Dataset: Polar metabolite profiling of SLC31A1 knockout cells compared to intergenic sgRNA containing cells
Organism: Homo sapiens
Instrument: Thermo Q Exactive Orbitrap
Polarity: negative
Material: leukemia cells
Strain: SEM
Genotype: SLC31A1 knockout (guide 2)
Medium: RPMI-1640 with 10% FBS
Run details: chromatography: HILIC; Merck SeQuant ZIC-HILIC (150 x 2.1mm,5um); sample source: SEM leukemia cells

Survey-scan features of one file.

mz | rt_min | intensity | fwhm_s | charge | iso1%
80.965 | 0.25 | 3.8e5 | 48 | - | -
131.036 | 0.33 | 1.5e6 | 5 | - | -
118.041 | 0.33 | 1.3e6 | 5 | - | -
171.068 | 0.33 | 1.2e6 | 5 | - | -
157.052 | 0.33 | 1.1e6 | 5 | - | -
134.036 | 0.33 | 1.1e6 | 5 | - | -
148.052 | 0.33 | 1.1e6 | 5 | - | -
163.063 | 0.33 | 9.3e5 | 5 | - | -
175.063 | 0.33 | 9.1e5 | 5 | - | -
130.041 | 0.33 | 9.0e5 | 6 | - | -
159.068 | 0.33 | 8.5e5 | 5 | - | -
120.057 | 0.33 | 7.9e5 | 5 | - | -
122.036 | 0.33 | 7.2e5 | 5 | - | -
147.068 | 0.33 | 7.0e5 | 5 | - | -
136.052 | 0.33 | 6.2e5 | 5 | - | -
162.067 | 0.33 | 5.1e5 | 5 | - | -
150.067 | 0.33 | 4.7e5 | 5 | - | -
187.063 | 0.33 | 4.6e5 | 5 | - | -
135.068 | 0.33 | 4.5e5 | 5 | - | -
160.052 | 0.33 | 4.5e5 | 5 | - | -
161.047 | 0.33 | 4.2e5 | 5 | - | -
109.041 | 0.33 | 4.0e5 | 5 | - | -
133.041 | 0.33 | 3.9e5 | 5 | - | -
144.057 | 0.33 | 3.7e5 | 5 | - | -
149.047 | 0.33 | 3.4e5 | 5 | - | -
146.072 | 0.33 | 3.3e5 | 6 | - | -
173.047 | 0.33 | 3.0e5 | 6 | - | -
121.041 | 0.33 | 2.9e5 | 5 | - | -
201.078 | 0.33 | 2.8e5 | 5 | - | -
173.083 | 0.33 | 2.6e5 | 9 | - | -
184.063 | 0.33 | 2.4e5 | 9 | - | -
135.056 | 0.33 | 2.2e5 | 5 | - | -
166.062 | 0.33 | 2.2e5 | 5 | - | -
185.083 | 0.33 | 2.0e5 | 5 | - | -
137.036 | 0.33 | 2.0e5 | 5 | - | -
123.056 | 0.33 | 1.9e5 | 5 | - | -
124.052 | 0.33 | 1.8e5 | 5 | - | -
138.067 | 0.33 | 1.6e5 | 5 | - | -
151.051 | 0.33 | 1.5e5 | 5 | - | -
242.104 | 0.33 | 1.5e5 | 5 | - | -
185.047 | 0.33 | 1.4e5 | 6 | - | -
143.036 | 0.33 | 1.4e5 | 6 | - | -
182.047 | 0.33 | 1.3e5 | 6 | - | -
213.078 | 0.33 | 1.3e5 | 5 | - | -
123.020 | 0.33 | 1.2e5 | 7 | - | -
139.051 | 0.33 | 1.1e5 | 5 | - | -
188.094 | 0.33 | 1.0e5 | 5 | - | -
125.036 | 0.33 | 1.0e5 | 5 | - | -
215.093 | 0.33 | 9.5e4 | 9 | - | -
215.057 | 0.33 | 9.2e4 | 11 | - | -
106.041 | 0.44 | 5.6e5 | 5 | - | -
107.036 | 0.44 | 1.8e5 | 6 | - | -
107.036 | 0.60 | 2.4e5 | 9 | - | -
121.052 | 0.60 | 1.2e5 | 9 | - | -
116.928 | 0.86 | 9.0e5 | 82 | - | -
117.929 | 1.01 | 1.1e5 | 78 | - | -
138.020 | 1.03 | 5.4e5 | 26 | - | -
350.861 | 1.07 | 2.1e5 | 67 | 1 | 29
80.965 | 1.11 | 3.8e5 | 17 | - | -
107.036 | 1.13 | 1.3e5 | 5 | - | -
121.052 | 1.13 | 1.1e5 | 6 | - | -
246.975 | 1.17 | 1.3e5 | 49 | - | -
247.967 | 1.17 | 8.3e4 | 48 | - | -
196.903 | 1.23 | 1.3e5 | 68 | - | -
273.883 | 1.29 | 2.4e5 | 70 | - | -
192.912 | 1.29 | 1.4e5 | 78 | - | -
272.883 | 1.31 | 1.1e6 | 70 | - | -
138.020 | 1.35 | 5.6e5 | 16 | - | -
195.906 | 1.37 | 4.4e5 | 70 | - | -
169.008 | 1.47 | 1.4e5 | 91 | - | -
107.036 | 1.47 | 1.1e5 | 5 | - | -
132.057 | 1.49 | 1.4e5 | 9 | - | -
121.052 | 1.49 | 1.3e5 | 12 | - | -
821.537 | 1.49 | 1.0e5 | 6 | - | -
145.052 | 1.49 | 8.4e4 | 5 | - | -
834.533 | 1.51 | 1.1e6 | 9 | 1 | 68
836.551 | 1.51 | 1.0e6 | 12 | 1 | 52
747.521 | 1.51 | 7.1e5 | 10 | - | -
865.509 | 1.51 | 5.1e5 | 8 | 1 | 62
810.534 | 1.51 | 3.6e5 | 12 | 1 | 54
812.549 | 1.51 | 3.6e5 | 10 | 1 | 52
911.570 | 1.51 | 3.4e5 | 12 | 1 | 54
909.555 | 1.51 | 2.6e5 | 10 | 1 | 53
913.584 | 1.51 | 2.0e5 | 10 | 1 | 44
87.619 | 1.51 | 1.8e5 | 12 | - | -
394.271 | 1.51 | 1.6e5 | 9 | - | -
819.523 | 1.51 | 1.5e5 | 8 | 1 | 43
833.522 | 1.51 | 9.3e4 | 6 | - | -
534.302 | 1.53 | 1.2e6 | 10 | 1 | 27
883.540 | 1.53 | 1.0e6 | 13 | 1 | 60
764.529 | 1.53 | 8.5e5 | 20 | 1 | 55
748.534 | 1.53 | 8.3e5 | 14 | 1 | 46
786.534 | 1.53 | 5.2e5 | 13 | 1 | 47
861.556 | 1.53 | 4.4e5 | 12 | 1 | 52
760.519 | 1.53 | 4.3e5 | 17 | 1 | 37
775.556 | 1.53 | 4.3e5 | 10 | - | -
774.549 | 1.53 | 3.1e5 | 14 | - | -
98.398 | 1.53 | 3.0e5 | 10 | - | -
162.982 | 1.53 | 2.5e5 | 8 | - | -
857.525 | 1.53 | 2.2e5 | 12 | 1 | 46
98.509 | 1.53 | 1.6e5 | 12 | - | -
773.540 | 1.53 | 1.4e5 | 8 | - | -
112.985 | 1.53 | 1.4e5 | 10 | - | -
619.218 | 1.53 | 1.3e5 | 8 | 1 | 40
72.814 | 1.53 | 1.1e5 | 6 | - | -
675.283 | 1.53 | 1.0e5 | 7 | - | -
98.396 | 1.53 | 1.0e5 | 10 | - | -
165.092 | 1.53 | 9.8e4 | 10 | - | -
162.978 | 1.53 | 8.5e4 | 7 | - | -
763.517 | 1.53 | 8.5e4 | 8 | - | -
434.309 | 1.55 | 1.2e6 | 9 | 1 | 27
863.572 | 1.55 | 6.2e5 | 9 | 1 | 51
456.274 | 1.55 | 6.2e5 | 10 | 1 | 25
72.703 | 1.55 | 4.2e5 | 8 | - | -
668.284 | 1.55 | 3.0e5 | 10 | 1 | 24
406.278 | 1.55 | 2.7e5 | 12 | - | -
945.362 | 1.55 | 2.4e5 | 8 | 1 | 63
254.249 | 1.55 | 2.4e5 | 8 | - | -
506.271 | 1.55 | 2.2e5 | 8 | - | -
310.275 | 1.55 | 1.8e5 | 8 | - | -
395.262 | 1.55 | 1.7e5 | 8 | - | -
590.287 | 1.55 | 1.6e5 | 8 | - | -
740.527 | 1.55 | 1.6e5 | 10 | - | -
341.004 | 1.55 | 1.5e5 | 7 | - | -
647.249 | 1.55 | 1.4e5 | 8 | 1 | 50
672.275 | 1.55 | 1.4e5 | 6 | - | -
280.265 | 1.55 | 1.4e5 | 6 | - | -
359.015 | 1.55 | 1.3e5 | 8 | - | -
448.244 | 1.55 | 1.3e5 | 8 | - | -
717.301 | 1.55 | 1.1e5 | 9 | - | -
72.702 | 1.55 | 1.1e5 | 7 | - | -
714.511 | 1.55 | 1.0e5 | 9 | - | -
496.282 | 1.55 | 9.8e4 | 6 | - | -
721.506 | 1.55 | 9.0e4 | 5 | - | -
280.983 | 1.55 | 9.0e4 | 5 | - | -
881.524 | 1.55 | 9.0e4 | 7 | - | -
498.284 | 1.55 | 8.4e4 | 6 | - | -
652.290 | 1.55 | 8.4e4 | 6 | - | -
328.286 | 1.57 | 1.4e6 | 8 | 1 | 24
282.280 | 1.57 | 1.1e6 | 8 | 1 | 20
300.291 | 1.57 | 4.3e5 | 8 | 1 | 27
298.275 | 1.57 | 4.3e5 | 9 | 1 | 23
776.563 | 1.57 | 3.9e5 | 21 | 1 | 40
284.296 | 1.57 | 3.9e5 | 7 | - | -
326.270 | 1.57 | 3.3e5 | 7 | - | -
296.260 | 1.57 | 3.3e5 | 7 | - | -
746.516 | 1.57 | 2.8e5 | 13 | - | -
342.265 | 1.57 | 2.7e5 | 7 | - | -
344.281 | 1.57 | 2.1e5 | 7 | - | -
488.257 | 1.57 | 2.0e5 | 8 | - | -
516.287 | 1.57 | 1.6e5 | 6 | - | -
670.300 | 1.57 | 1.5e5 | 7 | - | -
352.286 | 1.57 | 1.3e5 | 8 | - | -
507.369 | 1.57 | 1.2e5 | 7 | - | -
476.276 | 1.57 | 9.9e4 | 7 | - | -
660.238 | 1.57 | 9.3e4 | 7 | - | -
468.250 | 1.57 | 9.2e4 | 5 | - | -
673.485 | 1.57 | 8.5e4 | 6 | - | -
868.577 | 1.59 | 1.0e6 | 18 | 1 | 54
697.295 | 1.59 | 7.9e5 | 8 | 1 | 39
473.282 | 1.59 | 6.4e5 | 13 | 1 | 29
892.576 | 1.59 | 4.0e5 | 21 | - | -
791.550 | 1.59 | 3.5e5 | 12 | - | -
536.504 | 1.59 | 3.3e5 | 8 | 1 | 39
896.606 | 1.59 | 3.1e5 | 14 | - | -
300.255 | 1.59 | 2.3e5 | 7 | - | -
367.231 | 1.59 | 2.1e5 | 9 | - | -
223.028 | 1.59 | 2.0e5 | 8 | - | -
699.499 | 1.59 | 1.7e5 | 6 | - | -
239.060 | 1.59 | 1.7e5 | 10 | - | -
688.272 | 1.59 | 1.5e5 | 8 | - | -
91.178 | 1.59 | 1.4e5 | 7 | - | -
736.532 | 1.59 | 1.3e5 | 9 | - | -
814.565 | 1.59 | 1.2e5 | 8 | - | -
630.265 | 1.59 | 1.2e5 | 7 | - | -
715.515 | 1.59 | 1.1e5 | 7 | - | -
728.527 | 1.59 | 1.0e5 | 8 | - | -
614.273 | 1.59 | 8.7e4 | 6 | - | -
126.905 | 1.59 | 8.6e4 | 8 | - | -
750.550 | 1.61 | 1.1e6 | 23 | 1 | 51
742.542 | 1.61 | 9.6e5 | 23 | - | -
722.516 | 1.61 | 7.7e5 | 18 | 1 | 45
842.562 | 1.61 | 6.3e5 | 17 | - | -
866.562 | 1.61 | 5.8e5 | 17 | 1 | 50
716.527 | 1.61 | 3.7e5 | 25 | - | -
353.216 | 1.61 | 2.6e5 | 8 | - | -
738.512 | 1.61 | 2.2e5 | 8 | - | -
421.227 | 1.61 | 2.0e5 | 5 | - | -
646.617 | 1.61 | 1.1e5 | 6 | - | -
816.545 | 1.61 | 1.1e5 | 7 | - | -
698.562 | 1.61 | 1.0e5 | 8 | - | -
730.543 | 1.61 | 1.0e5 | 8 | - | -
818.560 | 1.63 | 9.3e5 | 18 | - | -
894.591 | 1.63 | 5.0e5 | 22 | 1 | 63
700.441 | 1.63 | 4.1e5 | 6 | - | -
700.504 | 1.63 | 1.3e5 | 6 | - | -
686.425 | 1.65 | 5.3e5 | 6 | 1 | 48
381.247 | 1.65 | 3.2e5 | 10 | - | -
840.546 | 1.65 | 2.4e5 | 8 | - | -
720.501 | 1.65 | 1.9e5 | 12 | - | -
